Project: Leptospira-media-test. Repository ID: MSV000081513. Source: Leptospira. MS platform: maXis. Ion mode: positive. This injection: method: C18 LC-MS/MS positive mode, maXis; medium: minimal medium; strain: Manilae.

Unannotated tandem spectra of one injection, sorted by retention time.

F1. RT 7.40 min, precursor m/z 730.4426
730.4383:100 283.2621:37 727.4302:13 727.9380:8 284.2671:8 133.0866:7 728.4385:6 89.0619:5 437.2378:4 177.1147:4 375.2047:3 525.2927:3 393.2073:3 481.2610:2 349.1858:2 309.2719:2 239.2348:2 728.9225:2 331.1695:2 705.9240:2

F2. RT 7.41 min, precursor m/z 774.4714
774.4651:100 283.2630:41 771.4575:14 771.9545:12 133.0857:12 284.2654:11 772.4526:5 89.0594:5 481.2555:4 177.1116:3 349.1838:3 772.9522:2 525.2793:2 87.0450:2 239.2388:2 239.1472:2 175.0941:2 507.2772:2 686.4213:1 437.2212:1

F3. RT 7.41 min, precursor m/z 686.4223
686.4127:100 283.2627:58 683.4045:14 133.0859:10 309.2790:9 683.9073:8 684.4083:7 284.2676:7 437.2352:5 155.0722:4 305.1575:4 481.2586:4 89.0626:3 177.1081:3 393.2126:3 553.2635:2 367.2790:2 683.7286:2

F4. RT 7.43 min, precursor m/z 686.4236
283.2631:100 683.4003:29 133.0852:26 683.9041:20 684.4026:13 284.2669:13 309.2803:12 89.0585:10 177.1101:8 243.1205:7 437.2380:7 664.7260:7 481.2701:5 393.2114:5 199.0979:5 137.0578:4 310.2861:4 569.3149:4 305.1606:4 375.1976:4

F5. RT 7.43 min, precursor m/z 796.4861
796.4786:100 283.2628:47 793.4737:14 793.9757:11 133.0856:11 284.2642:11 794.4620:6 177.1128:5 89.0603:4 287.1489:3 525.2932:3 794.9841:3 437.2404:2 131.0685:2 305.1545:2 774.4673:2 731.4435:2 375.1996:2 569.3077:2 311.2914:2 419.2260:2 261.1297:2 331.1732:2 199.0942:2 243.1212:2 393.2202:2 613.3403:2 178.1151:2 309.2809:1 481.2638:1 675.4671:1

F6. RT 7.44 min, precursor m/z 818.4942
818.4902:100 283.2636:34 133.0851:13 815.4866:13 815.9857:12 284.2670:10 816.4810:7 89.0595:7 177.1113:4 481.2612:3 752.9590:3 569.3188:3 525.2869:3 349.1772:2 816.9858:2 243.1256:2 463.2504:2 331.1748:2 287.1468:2 327.2053:2 730.4420:2 752.4412:2 157.0894:2 327.2945:2 815.3983:2 437.2373:2 507.2714:2 455.3355:2 251.0780:2 393.2122:1 309.2761:1 134.0896:1

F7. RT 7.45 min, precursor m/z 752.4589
752.4515:100 283.2631:48 749.4432:16 284.2657:13 133.0852:11 749.9448:11 750.4496:6 89.0586:4 177.1095:4 481.2561:3 309.2803:3 525.2927:3 375.1989:2 349.1849:2 287.1533:2 482.2639:2 137.0598:2 285.2672:2 569.3200:2 393.2078:2 750.9460:2 331.1740:2 619.2988:2 221.1386:2 727.4397:2 217.1030:1 438.2408:1 437.2294:1 619.8091:1 201.1122:1 305.1538:1 251.0854:1 195.1254:1 686.4207:1 113.0590:1 664.3893:1

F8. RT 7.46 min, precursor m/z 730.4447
730.4391:100 283.2634:41 727.4288:15 727.9313:10 133.0847:10 284.2663:4 177.1135:4 89.0600:4 728.4364:3 309.2822:3 728.9341:2 437.2331:2 481.2599:2 349.1801:2 708.7477:2 597.2964:2 287.1498:2 221.1410:1 525.2863:1 686.4069:1 243.1218:1 393.2068:1 285.2729:1 199.0987:1 553.2708:1 261.1344:1 239.2368:1 331.1763:1 705.9297:1 87.0457:1 569.3174:1 709.0822:1 305.1581:1 611.3089:1 327.1984:1 175.0956:1

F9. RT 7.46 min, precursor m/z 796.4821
796.4792:100 283.2619:43 133.0855:12 793.9714:12 793.4736:11 284.2678:10 794.4755:6 177.1127:6 89.0599:4 525.2870:3 481.2570:3 309.2778:2 794.9653:2 311.2962:2 437.2342:2 175.0986:2 569.3173:2 393.2105:2 134.0872:2 375.2018:2 349.1845:2 771.9721:2 243.1246:1 87.0453:1 526.2911:1 752.4462:1 331.1704:1 239.2345:1 741.3738:1 730.4308:1 419.2216:1 305.1559:1 327.1929:1 221.1354:1 482.2717:1 283.1802:1

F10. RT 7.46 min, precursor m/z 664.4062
664.3993:100 283.2629:59 661.3931:15 133.0850:14 309.2783:13 284.2656:11 661.8922:10 662.3932:6 662.7114:5 339.2901:5 89.0611:4 177.1106:4 310.2786:4 613.3441:4 622.0313:3 99.0443:3 481.2583:3 438.2325:3 639.3828:3 525.2830:2 95.0859:2 285.2702:2 437.2270:2 647.7157:2 287.1456:2

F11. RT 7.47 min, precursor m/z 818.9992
818.9944:100 283.2630:56 284.2672:18 133.0852:15 815.9794:14 815.4819:9 816.4893:8 177.1117:5 569.3105:4 89.0602:4 525.2839:4 305.1566:3 481.2663:3 817.4813:3 309.2765:2 261.1264:2 87.0457:2 287.1505:2 752.4542:2 526.2889:2 331.1757:2 816.9760:2 137.0621:2 239.1505:2 499.3607:2 685.8480:2 349.1819:1 437.2376:1 131.0698:1 175.0959:1 752.9509:1 774.4827:1

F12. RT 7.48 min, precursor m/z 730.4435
730.4387:100 283.2627:61 727.9346:15 727.4290:15 284.2672:13 133.0854:10 728.4324:7 177.1113:5 89.0608:4 309.2760:4 287.1451:2 155.0678:2 709.4187:2 131.0673:2 175.0957:1 349.1814:1 393.1990:1 437.2397:1 525.2853:1 285.2675:1 728.9427:1 455.3347:1 481.2722:1

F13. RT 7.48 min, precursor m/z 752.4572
752.4507:100 283.2628:49 749.9431:13 749.4454:11 284.2661:10 750.4447:8 133.0856:7 89.0601:5 177.1134:3 437.2323:3 309.2777:2 305.1594:2 750.9559:2 311.2926:2 481.2608:2 569.3098:2 87.0433:2 131.0700:1 285.2690:1 331.1702:1 243.1241:1 393.2097:1 375.2040:1 134.0905:1 239.2355:1 419.2316:1 287.1494:1 310.2831:1 525.2844:1 239.1490:1 181.0842:1 619.8020:1 749.3682:1

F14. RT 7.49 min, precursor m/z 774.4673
774.4663:100 283.2633:46 771.4585:13 133.0855:11 771.9594:10 284.2662:9 772.4616:8 89.0596:5 525.2886:3 437.2334:3 177.1089:3 772.9537:3 331.1792:3 481.2596:3 393.2141:2 309.2783:2 419.2278:2 283.1756:2 749.4454:2 569.3124:2 305.1535:1 375.2003:1 641.3275:1 175.0937:1 134.0898:1 686.4116:1 771.8963:1 95.0501:1 243.1200:1 87.0443:1 287.1467:1 131.0695:1 239.1501:1

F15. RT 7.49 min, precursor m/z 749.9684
283.2623:100 284.2682:20 133.0856:20 177.1100:9 89.0609:7 481.2664:5 309.2750:5 525.2892:5 199.0982:3 331.1780:3 221.1398:3 463.2493:3 155.0702:3 283.1605:3 437.2221:3 239.2379:3 349.1839:2 569.3096:2 393.2173:2 243.1231:2

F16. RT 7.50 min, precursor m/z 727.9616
283.2620:100 284.2662:19 133.0855:17 89.0601:13 309.2776:6 287.1520:5 481.2569:5 177.1121:4 437.2360:4 393.2135:4 155.0707:3 243.1212:3 349.1838:3 113.0595:3 331.1755:3 724.4283:2 195.1255:2 283.1815:2 525.2946:2 375.2000:2

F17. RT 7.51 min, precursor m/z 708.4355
708.4282:100 283.2631:56 705.4183:16 284.2668:13 705.9173:11 133.0845:8 706.4225:8 309.2766:7 177.1117:5 89.0580:4 481.2643:4 437.2388:3 375.1994:3 287.1510:2 706.9207:2 310.2826:2 111.0427:2 438.2390:2 261.1313:2 285.2699:2 349.1844:2 155.0686:2 137.0628:1 195.1245:1 113.0637:1 331.1781:1 305.1568:1 243.1246:1 109.0994:1 706.7501:1 327.2014:1 694.3979:1 90.0640:1 311.3001:1 265.2536:1

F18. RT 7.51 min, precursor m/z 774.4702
774.4647:100 283.2634:47 771.9599:11 771.4589:11 284.2668:10 772.4603:7 133.0844:7 177.1114:4 89.0585:4 437.2336:3 772.9642:2 525.2867:2 309.2753:2 641.3209:2 349.1832:2 481.2607:2 331.1746:2 285.2650:2 375.2002:2 175.0971:1 772.7900:1 195.1225:1 239.2340:1 749.9380:1 752.4496:1 393.2078:1 708.4247:1 287.1516:1 482.2624:1 730.4404:1 137.0569:1 155.0685:1 297.2783:1 438.2430:1 243.1184:1 569.3206:1

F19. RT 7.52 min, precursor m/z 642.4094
283.2631:100 309.2782:33 133.0858:27 284.2649:23 639.8792:19 639.3812:17 89.0603:14 640.3849:13 177.1107:8 287.1478:7 310.2838:6 621.0308:5 243.1210:5 620.6899:5 481.3455:5 111.0447:5 393.2095:4 199.0963:4 538.6037:4 285.2656:4 569.3135:4 81.0703:4 622.0388:4 525.3757:3 437.2307:3 537.9414:3 297.2858:3

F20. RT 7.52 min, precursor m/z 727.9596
283.2618:100 284.2647:18 133.0844:13 89.0609:7 177.1117:7 309.2822:4 375.2036:4 481.2663:4 287.1530:3 724.7629:3 113.0589:3 437.2275:3 134.0865:3 155.0696:3 87.0445:2 131.0688:2 525.2902:2 283.1740:2 724.4334:2 239.2352:2 310.2903:2 243.1189:2 393.2042:2

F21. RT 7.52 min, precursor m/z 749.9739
283.2626:100 133.0854:20 284.2672:20 309.2799:7 177.1107:7 481.2616:6 89.0600:6 525.2875:5 437.2368:4 155.0712:4 287.1507:4 331.1696:4 239.2372:4 311.2938:3 255.2337:3 393.2078:3 137.0582:3 87.0437:3 569.3115:3 95.0486:3 261.1289:3 702.3893:3 239.1491:3 419.2254:3 221.1402:3 134.0902:2 482.2779:2 613.3441:2 288.1551:2 131.0719:2 199.0935:2 724.0923:2

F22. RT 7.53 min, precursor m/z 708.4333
708.4277:100 283.2627:58 705.9207:13 705.4155:13 284.2661:11 133.0856:10 89.0600:8 706.4236:7 177.1095:6 309.2771:6 481.2569:4 706.7407:3 437.2396:2 111.0432:2 331.1754:2 706.9233:2 393.2080:2 243.1220:2 255.2324:2 221.1394:2 305.1521:2 419.2184:2 525.2858:1 310.2816:1 463.2528:1 349.1816:1 239.2374:1 87.0418:1 134.0885:1 201.1130:1

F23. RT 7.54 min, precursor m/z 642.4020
283.2627:100 309.2790:35 639.3767:28 133.0856:25 284.2630:17 639.8846:16 89.0597:12 310.2862:9 640.3773:9 177.1152:7 620.6996:6 375.1995:5 621.0310:5 239.2339:4 509.2431:4 131.0684:3 640.8876:3 287.1529:3 155.0688:3 225.1123:3 617.3640:3 285.2669:3 332.1759:3 87.0427:3 177.0955:3 525.2720:3 393.2066:3 538.2637:3 621.3719:3 113.0599:3 111.0421:3 419.2316:3 243.1214:3

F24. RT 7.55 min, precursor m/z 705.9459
283.2625:100 284.2652:21 133.0850:19 177.1113:14 309.2764:13 89.0597:9 437.2350:7 287.1484:5 311.2885:4 305.1581:4 111.0427:4 310.2828:4 481.2622:4 239.2401:4 331.1746:4 217.1049:3 525.2889:3 157.0826:3 255.2287:3 349.1807:3 221.1263:2 665.4047:2 247.2065:2 261.1326:2 265.2554:2 99.0439:2 199.0971:2

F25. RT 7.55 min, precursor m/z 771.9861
283.2627:100 133.0861:13 284.2655:12 177.1140:7 525.2851:6 309.2787:6 255.2304:5 87.0459:4 481.2674:4 437.2328:4 708.4216:3 89.0594:3 743.4593:3 239.2356:3 393.2247:3 137.0604:3 311.2945:3 375.2045:3 686.4061:3 331.1719:3 419.2297:3 310.2823:2 285.2677:2 597.2955:2 243.1232:2 283.1797:2 175.0967:2 327.2850:2

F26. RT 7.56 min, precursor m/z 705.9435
283.2625:100 284.2668:19 133.0847:14 89.0601:11 309.2800:9 177.1105:7 525.2833:3 437.2397:3 243.1265:3 393.2099:3 310.2789:3 481.2683:3 155.0686:2 331.1725:2 157.0881:2 239.2365:2 375.1951:2 239.1514:2 111.0434:2 87.0448:2

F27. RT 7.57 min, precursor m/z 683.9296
283.2635:100 284.2638:21 133.0871:17 309.2781:11 89.0610:11 177.1111:9 664.7167:6 287.1519:5 87.0440:4 665.0593:4 680.4117:4 437.2347:4 481.2596:3 310.2838:3 255.2305:3 581.9611:3 283.2074:3 680.0659:3 243.1262:3 175.0960:3 123.1157:3 261.1251:2 662.7121:2 155.0753:2 680.7300:2 393.2091:2 664.0577:2 137.0602:2 499.3670:2 582.3037:2 305.1564:2

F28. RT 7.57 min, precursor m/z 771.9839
283.2622:100 133.0854:18 284.2683:14 89.0606:6 177.1133:6 481.2663:6 437.2328:5 309.2788:5 305.1557:5 255.2291:5 349.1861:4 285.2657:4 743.4554:4 375.1990:3 393.2111:3 749.4390:3 730.4291:3 310.2842:3 499.3564:3 708.4244:2 283.1764:2 575.2823:2 694.3953:2 753.4567:2 221.1360:2 686.9182:2 619.3184:2

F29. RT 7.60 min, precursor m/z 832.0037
832.0032:100 309.2775:49 310.2828:13 133.0850:12 828.9899:12 283.2635:9 177.1114:9 828.4873:6 829.4905:6 525.2858:6 89.0598:6 796.4879:4 796.9633:3 774.4634:3 349.1815:3 287.1475:3 708.9202:3 437.2303:2 393.2094:2 284.2634:2 830.4969:2 311.2905:2 708.4458:2 247.2413:2 131.0681:2 809.4766:2 481.2650:2 809.9852:2 239.1466:2 419.2290:2 463.2484:2 830.4187:2 265.1637:2 375.2049:2 87.0440:2 261.1292:2

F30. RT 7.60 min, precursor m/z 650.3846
650.3784:100 283.2630:82 309.2771:71 648.3743:38 133.0850:21 310.2810:20 648.0447:19 620.3761:17 437.2322:17 648.7075:16 393.2019:10 95.0863:10 481.2613:9 647.4147:9 265.2484:8 569.3153:8 637.3219:8 284.2672:8 525.2856:8 635.3697:7

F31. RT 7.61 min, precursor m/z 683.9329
283.2625:100 309.2762:16 133.0861:16 284.2663:15 89.0608:7 680.4101:6 664.7268:5 177.1129:5 665.0618:5 285.2724:4 680.7359:4 331.1759:4 137.0561:3 310.2802:3 665.7316:3 581.9681:3 95.0850:3 287.1526:3 375.2038:3 134.0873:3 239.1475:3 255.2309:2 87.0448:2 555.2936:2 481.2578:2

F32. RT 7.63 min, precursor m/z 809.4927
809.4865:100 309.2783:53 133.0854:20 310.2824:12 806.9803:11 806.4750:9 177.1095:9 283.2619:8 89.0598:6 807.4843:5 311.2889:4 481.2652:3 752.9429:3 135.1189:2 525.2812:2 312.2957:2 686.4091:2 774.4550:2 752.4589:2 221.1373:2 375.1985:2 658.3653:2 784.4638:2 133.0618:2 765.9463:2 83.0860:2 641.8196:2 787.9641:2 463.2564:2 785.4476:2

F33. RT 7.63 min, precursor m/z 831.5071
831.4980:100 309.2778:64 133.0855:16 828.9912:14 310.2817:13 828.4923:11 829.4949:7 89.0592:6 177.1111:5 283.2598:4 829.9924:4 525.2843:3 437.2353:3 481.2588:3 283.1746:3 87.0447:2 265.2488:2 663.3295:2 708.9323:2 137.0591:2 569.3107:2 375.1976:2 796.9897:2 331.1728:2 419.2290:2 99.0448:2 393.2055:2 829.5645:2 305.1498:2 796.4671:2 311.3034:2 463.2573:2 287.1389:2 349.1782:2 420.2290:1 221.1383:1

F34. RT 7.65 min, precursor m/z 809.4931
809.4875:100 309.2783:53 133.0845:14 310.2824:14 806.9769:10 806.4784:9 807.4799:7 177.1112:7 89.0600:6 311.2936:4 283.2611:4 525.2839:3 419.2269:3 807.9758:3 221.1407:2 349.1777:2 305.1577:2 481.2623:2 265.2512:2 375.1949:2 287.1454:2 155.0676:2 525.3798:1 243.1207:1 371.2257:1 261.1372:1 663.3349:1 779.9681:1 393.2080:1 312.2937:1

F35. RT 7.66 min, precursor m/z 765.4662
765.4601:100 309.2786:52 762.4515:20 133.0859:19 310.2825:16 283.2638:15 763.4604:11 311.2924:8 89.0602:7 762.9559:7 177.1124:7 481.2584:4 525.2901:3 195.1202:3 730.4405:3 481.3460:3 708.9198:3 247.2379:2 763.9542:2 137.0625:2

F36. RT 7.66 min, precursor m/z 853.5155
853.5119:100 309.2778:53 133.0853:12 851.0099:12 310.2827:11 850.5035:9 89.0596:6 177.1109:5 851.5022:5 311.2901:4 349.1873:3 305.1561:2 419.2255:2 481.2619:2 437.2367:2 765.4663:2 221.1400:2 155.0691:2 309.2150:2 199.0974:2 707.8555:2 287.1515:1 217.1039:1 265.2469:1 331.1694:1 131.0695:1 111.0450:1 839.4572:1 393.2078:1 765.9791:1 806.4442:1

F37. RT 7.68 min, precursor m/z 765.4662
765.4604:100 309.2785:66 133.0856:16 310.2825:15 762.4500:13 762.9539:12 177.1115:10 89.0604:8 283.2642:8 763.4579:6 311.2857:4 481.2563:4 763.9445:4 730.4395:4 284.2664:3 393.2054:3 87.0440:3 708.9321:3 305.1548:3 375.2043:3 331.1785:2 419.2295:2 437.2338:2 261.1311:2 708.4239:2 737.4501:2 287.1534:2 155.0677:2 525.2886:2 712.3825:2 199.0947:2 243.1229:2

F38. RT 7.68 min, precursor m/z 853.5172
853.5133:100 309.2779:62 310.2820:12 851.0154:11 850.5046:9 133.0862:9 851.5073:7 89.0611:4 852.0095:4 481.2570:3 311.2939:3 177.1043:3 437.2331:2 331.1710:2 283.1755:2 809.4754:2 419.2275:2 831.5037:2 175.0919:2 765.9537:2 113.0622:1 166.0842:1 287.1534:1 828.9792:1 679.3726:1 816.8017:1 137.0546:1 309.2198:1 657.4400:1 87.0441:1 810.9901:1

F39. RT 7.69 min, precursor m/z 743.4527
743.4462:100 309.2784:54 310.2838:15 133.0847:15 740.9464:11 740.4331:11 89.0593:9 741.4332:6 283.2664:4 265.2504:4 287.1492:4 311.2885:4 239.1483:3 123.1179:3 331.1708:3 708.4200:3 243.1159:3

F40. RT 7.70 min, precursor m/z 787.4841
309.2780:100 310.2815:23 133.0838:23 784.9661:20 784.4615:18 89.0608:11 785.4695:11 177.1127:10 311.2882:9 437.2360:7 265.2529:5 375.2055:5 243.1255:5 525.2858:4 247.2403:4 481.2625:4 765.4527:3 283.2613:3 283.1746:3 123.1156:3 297.2784:3 87.0425:3 641.8123:3 287.1437:3
